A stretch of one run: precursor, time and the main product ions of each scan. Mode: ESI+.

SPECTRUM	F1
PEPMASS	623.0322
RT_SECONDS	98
1. 289.933 (6)
2. 291.926 (4)
3. 331.943 (6)
4. 351.949 (6)
5. 353.944 (4)
6. 393.963 (16)
7. 413.969 (7)
8. 415.965 (10)
9. 455.982 (13)
10. 457.977 (4)
11. 475.991 (18)
12. 477.984 (28)
13. 540.003 (83)
14. 541.008 (10)
15. 558.012 (25)
16. 623.031 (100)

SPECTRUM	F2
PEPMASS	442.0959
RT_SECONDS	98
1. 84.014 (70)
2. 86.067 (10)
3. 102.026 (100)
4. 103.032 (7)
5. 116.043 (8)
6. 124.989 (7)
7. 129.077 (8)
8. 134.020 (22)
9. 136.051 (20)
10. 144.042 (7)
11. 152.003 (62)
12. 154.001 (16)
13. 161.071 (9)
14. 180.000 (67)
15. 181.004 (10)
16. 181.998 (22)
17. 207.999 (35)
18. 209.996 (16)
19. 211.103 (7)
20. 218.020 (54)
21. 219.024 (8)
22. 220.018 (22)
23. 246.017 (74)
24. 247.019 (12)
25. 248.014 (24)
26. 263.044 (83)
27. 264.041 (16)
28. 265.040 (23)
29. 291.041 (63)
30. 292.026 (14)
31. 293.035 (17)
32. 294.021 (7)
33. 304.153 (10)
34. 313.049 (13)
35. 379.192 (9)
36. 440.179 (7)

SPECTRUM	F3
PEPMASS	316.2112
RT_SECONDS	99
1. 69.038 (4)
2. 70.032 (8)
3. 72.049 (2)
4. 84.014 (4)
5. 84.051 (3)
6. 86.066 (100)
7. 87.070 (5)
8. 110.044 (8)
9. 115.018 (2)
10. 116.045 (6)
11. 120.055 (3)
12. 129.046 (2)
13. 129.077 (4)
14. 131.058 (2)
15. 133.075 (2)
16. 136.049 (3)
17. 142.097 (6)
18. 147.058 (3)
19. 155.065 (2)
20. 156.048 (2)
21. 157.075 (5)
22. 159.042 (4)
23. 163.054 (3)
24. 169.080 (3)
25. 173.071 (2)
26. 173.106 (10)
27. 188.049 (2)
28. 199.162 (28)
29. 200.163 (3)
30. 203.120 (13)
31. 216.105 (10)
32. 217.107 (2)

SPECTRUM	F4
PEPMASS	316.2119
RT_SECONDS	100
1. 69.038 (3)
2. 70.032 (9)
3. 84.015 (5)
4. 84.050 (4)
5. 86.066 (100)
6. 87.070 (9)
7. 99.017 (6)
8. 100.013 (4)
9. 110.044 (12)
10. 112.059 (4)
11. 115.057 (3)
12. 116.044 (14)
13. 120.054 (3)
14. 129.077 (9)
15. 130.040 (6)
16. 132.078 (7)
17. 135.055 (5)
18. 142.098 (10)
19. 144.041 (3)
20. 155.093 (5)
21. 157.073 (6)
22. 159.041 (5)
23. 161.071 (4)
24. 167.056 (5)
25. 173.076 (3)
26. 173.109 (17)
27. 175.098 (6)
28. 176.069 (4)
29. 183.097 (3)
30. 193.074 (3)
31. 199.162 (18)
32. 203.120 (9)
33. 215.124 (4)
34. 216.104 (8)
35. 262.135 (4)
36. 314.167 (4)

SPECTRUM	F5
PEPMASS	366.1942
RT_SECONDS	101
1. 72.049 (6)
2. 74.027 (3)
3. 84.015 (6)
4. 84.049 (6)
5. 86.066 (17)
6. 87.068 (3)
7. 91.025 (5)
8. 102.027 (6)
9. 110.043 (7)
10. 119.023 (7)
11. 120.055 (44)
12. 121.059 (3)
13. 129.076 (12)
14. 130.061 (13)
15. 132.057 (3)
16. 136.051 (100)
17. 137.054 (8)
18. 146.038 (3)
19. 155.058 (4)
20. 155.096 (4)
21. 156.053 (4)
22. 157.074 (5)
23. 166.063 (12)
24. 173.071 (5)
25. 175.088 (7)
26. 181.076 (3)
27. 185.072 (2)
28. 194.064 (3)
29. 203.118 (4)
30. 216.107 (2)
31. 219.130 (3)
32. 249.104 (3)
33. 249.144 (13)
34. 267.121 (3)
35. 274.042 (3)
36. 320.181 (3)

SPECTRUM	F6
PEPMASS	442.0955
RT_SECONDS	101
1. 84.014 (86)
2. 84.998 (7)
3. 85.018 (4)
4. 88.009 (5)
5. 102.027 (100)
6. 103.031 (5)
7. 112.996 (6)
8. 116.008 (8)
9. 124.990 (10)
10. 134.020 (25)
11. 136.050 (5)
12. 152.003 (75)
13. 153.006 (8)
14. 154.001 (22)
15. 180.001 (70)
16. 181.004 (9)
17. 181.998 (22)
18. 190.024 (7)
19. 207.998 (32)
20. 209.994 (8)
21. 218.019 (55)
22. 219.023 (9)
23. 220.017 (18)
24. 227.066 (6)
25. 246.016 (75)
26. 247.020 (12)
27. 248.013 (24)
28. 263.043 (78)
29. 264.045 (13)
30. 265.041 (24)
31. 273.027 (6)
32. 291.040 (49)
33. 292.031 (14)
34. 293.037 (21)
35. 294.023 (5)
36. 313.047 (13)

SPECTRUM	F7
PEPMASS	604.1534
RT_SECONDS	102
1. 84.014 (8)
2. 134.019 (10)
3. 162.033 (7)
4. 180.003 (8)
5. 180.046 (16)
6. 192.046 (18)
7. 210.059 (24)
8. 211.064 (10)
9. 228.070 (20)
10. 230.020 (9)
11. 246.082 (100)
12. 246.155 (8)
13. 263.041 (8)
14. 291.042 (17)
15. 293.038 (10)
16. 309.051 (7)
17. 313.046 (13)
18. 369.054 (7)
19. 371.070 (7)
20. 387.067 (42)
21. 388.069 (13)
22. 389.066 (14)
23. 391.063 (36)
24. 399.065 (14)
25. 403.059 (7)
26. 417.079 (13)
27. 421.076 (9)
28. 435.091 (17)
29. 502.098 (8)
30. 514.099 (8)
31. 520.109 (34)
32. 522.103 (9)
33. 532.105 (23)
34. 534.101 (9)
35. 550.120 (22)
36. 602.363 (8)

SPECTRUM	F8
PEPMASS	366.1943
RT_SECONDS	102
1. 70.034 (3)
2. 84.051 (5)
3. 86.066 (14)
4. 98.033 (2)
5. 102.027 (6)
6. 110.044 (4)
7. 112.050 (4)
8. 115.062 (3)
9. 119.023 (4)
10. 120.055 (34)
11. 121.039 (2)
12. 129.076 (11)
13. 130.026 (3)
14. 130.061 (23)
15. 136.051 (100)
16. 137.055 (11)
17. 147.022 (3)
18. 155.058 (10)
19. 155.094 (3)
20. 157.075 (4)
21. 166.065 (17)
22. 167.064 (3)
23. 173.069 (6)
24. 175.088 (5)
25. 183.094 (3)
26. 186.104 (3)
27. 192.086 (3)
28. 194.060 (7)
29. 201.107 (3)
30. 203.085 (3)
31. 203.121 (4)
32. 204.027 (6)
33. 219.128 (2)
34. 249.144 (10)
35. 250.148 (3)
36. 274.042 (3)

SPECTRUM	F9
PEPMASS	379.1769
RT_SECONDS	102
1. 70.032 (59)
2. 84.013 (10)
3. 84.049 (9)
4. 86.030 (9)
5. 86.066 (16)
6. 87.072 (9)
7. 91.026 (9)
8. 102.028 (13)
9. 110.045 (27)
10. 112.059 (51)
11. 115.059 (8)
12. 116.044 (34)
13. 120.055 (75)
14. 125.047 (8)
15. 129.077 (20)
16. 130.041 (11)
17. 130.063 (9)
18. 136.051 (100)
19. 137.058 (19)
20. 143.096 (9)
21. 147.088 (16)
22. 159.072 (16)
23. 165.045 (9)
24. 169.113 (25)
25. 175.098 (9)
26. 176.062 (8)
27. 192.011 (19)
28. 196.044 (14)
29. 214.075 (9)
30. 217.080 (21)
31. 221.087 (32)
32. 230.119 (11)
33. 234.064 (10)
34. 235.126 (23)
35. 268.091 (15)
36. 379.176 (15)

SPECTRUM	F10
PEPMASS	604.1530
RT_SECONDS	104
1. 84.013 (7)
2. 102.026 (11)
3. 126.029 (9)
4. 144.041 (7)
5. 161.045 (12)
6. 162.034 (9)
7. 180.001 (9)
8. 180.045 (25)
9. 192.046 (21)
10. 210.059 (14)
11. 228.071 (20)
12. 230.019 (8)
13. 246.082 (100)
14. 247.085 (12)
15. 263.044 (11)
16. 291.039 (15)
17. 313.048 (8)
18. 323.032 (8)
19. 387.066 (48)
20. 388.071 (12)
21. 389.069 (15)
22. 391.062 (28)
23. 392.065 (7)
24. 393.062 (11)
25. 399.068 (14)
26. 403.059 (9)
27. 417.077 (16)
28. 421.073 (10)
29. 435.087 (10)
30. 452.078 (7)
31. 502.096 (11)
32. 520.109 (28)
33. 522.107 (14)
34. 532.108 (19)
35. 534.106 (8)
36. 550.119 (24)

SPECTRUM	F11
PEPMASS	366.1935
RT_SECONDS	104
1. 70.032 (3)
2. 72.051 (4)
3. 74.030 (5)
4. 84.014 (5)
5. 84.050 (4)
6. 86.066 (15)
7. 91.023 (4)
8. 102.026 (6)
9. 110.043 (4)
10. 112.049 (4)
11. 119.023 (5)
12. 120.054 (51)
13. 121.055 (4)
14. 129.077 (6)
15. 130.061 (27)
16. 136.051 (100)
17. 136.999 (5)
18. 137.054 (9)
19. 140.049 (4)
20. 144.039 (3)
21. 155.058 (8)
22. 156.056 (3)
23. 157.077 (6)
24. 166.065 (19)
25. 173.070 (7)
26. 175.089 (12)
27. 195.064 (3)
28. 201.101 (3)
29. 204.028 (7)
30. 231.088 (3)
31. 237.107 (4)
32. 249.109 (3)
33. 249.144 (10)
34. 267.118 (4)
35. 274.041 (4)
36. 277.112 (4)

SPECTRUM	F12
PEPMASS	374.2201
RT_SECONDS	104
1. 70.034 (11)
2. 84.050 (40)
3. 86.066 (100)
4. 87.067 (12)
5. 110.043 (12)
6. 112.060 (9)
7. 116.044 (16)
8. 120.054 (14)
9. 129.077 (91)
10. 130.025 (12)
11. 130.061 (9)
12. 136.053 (18)
13. 141.079 (10)
14. 143.095 (13)
15. 144.040 (23)
16. 148.038 (21)
17. 152.084 (7)
18. 155.057 (9)
19. 157.078 (7)
20. 161.070 (19)
21. 166.033 (7)
22. 169.113 (8)
23. 171.092 (8)
24. 173.074 (11)
25. 173.109 (9)
26. 175.097 (9)
27. 192.057 (7)
28. 197.147 (23)
29. 199.162 (44)
30. 200.111 (8)
31. 214.176 (9)
32. 224.158 (7)
33. 230.097 (7)
34. 235.072 (7)
35. 245.105 (7)
36. 261.131 (20)

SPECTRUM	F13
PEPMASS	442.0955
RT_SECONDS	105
1. 84.014 (81)
2. 84.998 (7)
3. 102.027 (100)
4. 103.031 (5)
5. 112.996 (6)
6. 116.008 (6)
7. 124.990 (9)
8. 134.020 (29)
9. 152.003 (69)
10. 153.007 (7)
11. 154.000 (17)
12. 180.001 (71)
13. 181.005 (10)
14. 181.998 (24)
15. 190.025 (4)
16. 207.998 (33)
17. 209.002 (4)
18. 209.995 (9)
19. 218.019 (54)
20. 219.023 (9)
21. 220.017 (15)
22. 227.065 (8)
23. 246.016 (79)
24. 247.019 (15)
25. 248.013 (26)
26. 263.044 (81)
27. 264.044 (13)
28. 265.041 (28)
29. 273.029 (6)
30. 274.056 (5)
31. 291.040 (56)
32. 292.029 (13)
33. 293.035 (20)
34. 294.023 (7)
35. 309.052 (4)
36. 313.048 (13)

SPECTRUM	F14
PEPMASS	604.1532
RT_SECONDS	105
1. 102.027 (11)
2. 134.022 (10)
3. 144.041 (10)
4. 161.048 (9)
5. 164.048 (9)
6. 180.046 (21)
7. 192.046 (28)
8. 193.051 (8)
9. 210.060 (17)
10. 211.065 (11)
11. 228.069 (27)
12. 230.020 (10)
13. 246.082 (100)
14. 263.044 (8)
15. 291.040 (20)
16. 293.035 (9)
17. 323.031 (14)
18. 371.067 (9)
19. 387.065 (57)
20. 388.068 (13)
21. 389.067 (17)
22. 391.062 (32)
23. 393.058 (10)
24. 399.066 (13)
25. 417.075 (15)
26. 419.072 (8)
27. 435.089 (15)
28. 437.086 (8)
29. 502.099 (15)
30. 520.106 (36)
31. 532.109 (32)
32. 533.116 (9)
33. 534.107 (9)
34. 550.122 (27)
35. 551.118 (9)
36. 552.115 (12)

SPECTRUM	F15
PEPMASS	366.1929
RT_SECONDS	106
1. 74.028 (6)
2. 84.013 (4)
3. 84.049 (7)
4. 86.065 (24)
5. 91.025 (5)
6. 102.027 (13)
7. 110.042 (6)
8. 113.043 (6)
9. 119.023 (11)
10. 120.055 (77)
11. 121.058 (9)
12. 129.077 (12)
13. 130.062 (30)
14. 132.075 (4)
15. 136.051 (100)
16. 136.998 (5)
17. 137.056 (6)
18. 141.080 (4)
19. 149.037 (4)
20. 155.060 (15)
21. 156.050 (5)
22. 157.077 (10)
23. 166.065 (31)
24. 173.071 (22)
25. 175.087 (13)
26. 185.072 (5)
27. 186.077 (4)
28. 194.058 (6)
29. 203.086 (6)
30. 204.026 (7)
31. 219.132 (11)
32. 231.096 (4)
33. 237.113 (4)
34. 249.144 (9)
35. 253.105 (5)
36. 267.118 (7)

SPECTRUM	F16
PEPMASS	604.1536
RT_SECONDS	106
1. 102.027 (9)
2. 134.022 (10)
3. 162.033 (9)
4. 180.000 (11)
5. 180.045 (18)
6. 192.047 (22)
7. 208.042 (11)
8. 210.057 (18)
9. 228.069 (34)
10. 230.020 (14)
11. 246.082 (100)
12. 247.085 (14)
13. 263.043 (8)
14. 291.041 (18)
15. 313.050 (9)
16. 323.031 (14)
17. 369.051 (8)
18. 387.066 (49)
19. 388.069 (15)
20. 389.065 (20)
21. 391.061 (31)
22. 393.060 (13)
23. 399.067 (14)
24. 403.061 (10)
25. 417.079 (16)
26. 421.074 (10)
27. 435.090 (14)
28. 502.099 (13)
29. 520.106 (35)
30. 521.107 (10)
31. 522.103 (12)
32. 532.111 (26)
33. 534.108 (11)
34. 550.121 (28)
35. 552.118 (9)
36. 568.129 (8)

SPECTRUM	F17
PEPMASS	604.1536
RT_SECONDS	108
1. 102.027 (11)
2. 134.022 (9)
3. 144.043 (8)
4. 180.002 (8)
5. 180.045 (21)
6. 181.052 (12)
7. 192.046 (20)
8. 208.042 (8)
9. 210.058 (18)
10. 228.071 (26)
11. 230.019 (10)
12. 246.082 (100)
13. 247.085 (13)
14. 263.043 (10)
15. 291.041 (17)
16. 293.039 (9)
17. 313.045 (13)
18. 323.030 (10)
19. 369.055 (11)
20. 387.066 (57)
21. 388.071 (12)
22. 389.063 (18)
23. 391.060 (33)
24. 393.058 (8)
25. 399.067 (9)
26. 417.079 (22)
27. 421.072 (7)
28. 435.089 (13)
29. 502.096 (9)
30. 520.109 (31)
31. 522.103 (9)
32. 532.110 (20)
33. 533.110 (9)
34. 550.122 (19)
35. 551.124 (7)
36. 552.116 (8)

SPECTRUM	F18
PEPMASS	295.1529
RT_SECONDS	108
1. 70.032 (3)
2. 84.012 (4)
3. 84.050 (3)
4. 86.066 (5)
5. 91.025 (17)
6. 119.023 (19)
7. 120.025 (3)
8. 120.055 (4)
9. 121.037 (2)
10. 129.045 (2)
11. 129.076 (4)
12. 136.051 (100)
13. 137.055 (5)
14. 187.091 (2)

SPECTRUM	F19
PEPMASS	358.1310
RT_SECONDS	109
1. 70.033 (12)
2. 72.049 (15)
3. 84.051 (14)
4. 86.066 (36)
5. 102.027 (7)
6. 110.043 (18)
7. 110.070 (16)
8. 116.043 (12)
9. 120.054 (9)
10. 129.077 (22)
11. 136.051 (13)
12. 142.100 (7)
13. 153.078 (10)
14. 165.074 (8)
15. 197.109 (18)
16. 199.164 (15)
17. 200.109 (8)
18. 211.100 (7)
19. 216.013 (34)
20. 217.013 (8)
21. 219.055 (7)
22. 227.089 (8)
23. 230.030 (28)
24. 242.132 (15)
25. 243.117 (7)
26. 244.012 (10)
27. 244.048 (39)
28. 254.157 (8)
29. 256.009 (35)
30. 269.041 (30)
31. 287.053 (60)
32. 299.054 (57)
33. 340.119 (9)
34. 341.106 (79)
35. 342.111 (9)
36. 358.131 (100)

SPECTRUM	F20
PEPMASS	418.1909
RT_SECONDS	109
1. 136.999 (54)
2. 138.003 (4)
3. 194.062 (100)
4. 195.066 (12)
5. 208.079 (11)
6. 265.141 (8)
7. 282.168 (16)
8. 283.171 (3)
9. 418.190 (25)

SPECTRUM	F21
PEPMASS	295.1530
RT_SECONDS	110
1. 91.025 (13)
2. 103.027 (2)
3. 118.039 (2)
4. 119.023 (23)
5. 120.028 (3)
6. 120.055 (7)
7. 136.051 (100)
8. 137.053 (6)

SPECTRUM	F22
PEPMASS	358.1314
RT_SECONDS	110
1. 70.033 (8)
2. 84.014 (12)
3. 86.066 (29)
4. 110.042 (8)
5. 110.069 (16)
6. 115.058 (7)
7. 116.045 (8)
8. 120.056 (7)
9. 129.042 (10)
10. 129.077 (12)
11. 143.098 (8)
12. 153.078 (14)
13. 171.092 (8)
14. 183.092 (7)
15. 187.084 (8)
16. 196.123 (7)
17. 197.110 (13)
18. 199.162 (13)
19. 214.137 (7)
20. 215.123 (7)
21. 216.013 (23)
22. 230.029 (30)
23. 242.135 (7)
24. 244.009 (7)
25. 244.045 (50)
26. 245.048 (12)
27. 254.163 (9)
28. 256.010 (37)
29. 269.040 (17)
30. 287.053 (64)
31. 288.057 (9)
32. 299.053 (51)
33. 300.057 (8)
34. 341.101 (53)
35. 342.108 (16)
36. 358.132 (100)

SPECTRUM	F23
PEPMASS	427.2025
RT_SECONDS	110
1. 70.034 (10)
2. 72.049 (10)
3. 84.013 (9)
4. 107.058 (7)
5. 110.042 (10)
6. 120.055 (47)
7. 129.078 (9)
8. 141.080 (12)
9. 144.043 (9)
10. 150.069 (46)
11. 155.063 (8)
12. 157.109 (10)
13. 162.072 (8)
14. 166.064 (12)
15. 167.061 (7)
16. 169.077 (10)
17. 171.056 (7)
18. 180.080 (7)
19. 182.098 (15)
20. 187.125 (8)
21. 196.077 (10)
22. 198.093 (45)
23. 215.087 (8)
24. 216.106 (60)
25. 227.087 (8)
26. 244.081 (17)
27. 245.099 (11)
28. 246.098 (9)
29. 249.115 (8)
30. 264.108 (15)
31. 265.141 (14)
32. 297.148 (15)
33. 343.155 (100)
34. 344.159 (17)
35. 373.165 (17)
36. 391.177 (26)

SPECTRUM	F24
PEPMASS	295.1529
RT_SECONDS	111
1. 86.066 (4)
2. 91.025 (19)
3. 119.023 (21)
4. 120.055 (4)
5. 136.051 (100)
6. 137.055 (7)

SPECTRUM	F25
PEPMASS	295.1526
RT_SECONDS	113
1. 86.067 (5)
2. 91.024 (17)
3. 92.028 (2)
4. 119.023 (22)
5. 120.055 (3)
6. 136.051 (100)
7. 137.055 (6)

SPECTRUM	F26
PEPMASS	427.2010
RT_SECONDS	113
1. 72.047 (10)
2. 86.066 (19)
3. 116.044 (15)
4. 120.055 (17)
5. 129.077 (7)
6. 136.050 (11)
7. 141.079 (11)
8. 144.042 (15)
9. 150.068 (51)
10. 162.053 (14)
11. 166.064 (19)
12. 169.113 (8)
13. 180.082 (13)
14. 182.098 (11)
15. 183.051 (7)
16. 187.123 (11)
17. 196.079 (8)
18. 198.095 (31)
19. 199.084 (8)
20. 201.104 (8)
21. 216.105 (54)
22. 217.103 (10)
23. 244.082 (13)
24. 245.097 (9)
25. 246.097 (11)
26. 264.114 (9)
27. 275.126 (8)
28. 292.102 (10)
29. 343.155 (100)
30. 344.159 (20)
31. 345.165 (7)
32. 373.166 (21)
33. 391.178 (35)
34. 392.184 (12)
35. 409.182 (8)
36. 425.235 (15)

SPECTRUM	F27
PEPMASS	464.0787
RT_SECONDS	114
1. 70.034 (9)
2. 84.014 (11)
3. 86.067 (24)
4. 110.044 (9)
5. 116.045 (8)
6. 120.052 (11)
7. 124.012 (14)
8. 129.076 (15)
9. 136.053 (18)
10. 144.042 (14)
11. 148.038 (9)
12. 155.057 (14)
13. 156.006 (10)
14. 161.072 (14)
15. 166.064 (9)
16. 167.071 (10)
17. 173.070 (12)
18. 173.105 (18)
19. 187.089 (12)
20. 188.051 (11)
21. 192.052 (8)
22. 199.159 (8)
23. 201.105 (27)
24. 203.084 (9)
25. 207.093 (9)
26. 216.109 (21)
27. 219.122 (10)
28. 229.091 (9)
29. 263.123 (8)
30. 293.138 (8)
31. 325.015 (9)
32. 331.035 (19)
33. 335.032 (28)
34. 336.156 (12)
35. 446.062 (11)
36. 464.078 (100)

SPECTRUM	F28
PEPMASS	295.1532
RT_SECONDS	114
1. 86.065 (3)
2. 91.025 (13)
3. 119.023 (20)
4. 120.055 (4)
5. 136.051 (100)
6. 137.055 (4)

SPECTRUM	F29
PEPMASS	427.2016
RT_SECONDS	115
1. 70.033 (12)
2. 84.015 (9)
3. 86.068 (14)
4. 110.046 (7)
5. 114.064 (8)
6. 116.044 (8)
7. 120.055 (32)
8. 129.078 (11)
9. 136.052 (7)
10. 141.076 (12)
11. 143.093 (12)
12. 144.042 (8)
13. 150.069 (56)
14. 154.062 (12)
15. 166.064 (11)
16. 169.076 (10)
17. 171.059 (11)
18. 180.078 (12)
19. 182.096 (10)
20. 198.072 (15)
21. 198.095 (32)
22. 216.106 (73)
23. 217.107 (12)
24. 244.083 (12)
25. 246.095 (9)
26. 264.108 (9)
27. 265.110 (7)
28. 265.143 (10)
29. 292.105 (10)
30. 297.147 (10)
31. 343.155 (100)
32. 344.158 (21)
33. 373.165 (21)
34. 391.177 (38)
35. 409.185 (7)
36. 425.226 (19)

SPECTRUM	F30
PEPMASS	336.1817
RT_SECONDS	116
1. 70.033 (3)
2. 72.048 (9)
3. 84.014 (2)
4. 84.050 (4)
5. 86.067 (3)
6. 110.044 (4)
7. 120.055 (100)
8. 121.058 (10)
9. 129.078 (4)
10. 130.039 (2)
11. 136.051 (6)
12. 144.058 (3)
13. 146.037 (5)
14. 156.056 (3)
15. 188.051 (9)
16. 189.055 (3)
17. 219.133 (8)
18. 237.110 (11)
19. 258.071 (2)
20. 318.098 (2)

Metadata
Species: Ramaria gelatonosa var. oregonensis
Acquired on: impact HD
Extract: methanol
Material: mushroom fruiting body tissue
Setting: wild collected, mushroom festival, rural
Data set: Mount Pisgah Mushrooms 2019 Samples
Tags: Mushrooms, Mount Pisgah
